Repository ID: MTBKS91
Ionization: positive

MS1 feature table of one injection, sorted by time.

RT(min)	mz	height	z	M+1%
6.10	317.122	6.3e4	-	-
6.10	183.138	6.3e4	-	-
6.10	243.159	5.3e4	-	-
6.10	369.190	3.6e4	-	-
6.10	201.148	3.4e4	-	-
6.13	153.127	3.9e5	-	-
6.13	414.197	2.5e5	-	-
6.13	333.191	1.8e5	-	-
6.13	773.214	1.6e5	-	-
6.13	171.138	1.5e5	-	-
6.13	475.192	1.1e5	-	-
6.13	600.806	9.0e4	2	82
6.13	365.217	9.0e4	-	-
6.13	309.191	8.2e4	-	-
6.13	135.117	3.7e4	-	-
6.13	352.204	3.6e4	-	-
6.13	259.111	3.3e4	-	-
6.15	276.180	1.4e5	-	-
6.15	548.197	8.5e4	-	-
6.15	380.191	6.3e4	-	-
6.15	184.175	6.3e4	-	-
6.15	629.317	5.4e4	-	-
6.15	704.297	4.9e4	-	-
6.15	315.180	4.9e4	-	-
6.17	403.160	4.5e5	1	14
6.17	378.243	3.2e5	2	43
6.17	291.173	2.3e5	-	-
6.17	816.350	1.9e5	-	-
6.17	271.117	1.7e5	-	-
6.17	259.081	1.7e5	-	-
6.17	808.317	1.4e5	-	-
6.17	199.133	1.3e5	-	-
6.17	760.259	9.7e4	-	-
6.17	1335.478	9.3e4	-	-
6.17	368.228	7.3e4	-	-
6.17	253.107	7.3e4	-	-
6.17	291.180	7.2e4	-	-
6.17	1335.812	6.9e4	-	-
6.17	425.141	5.7e4	-	-
6.17	448.218	5.4e4	-	-
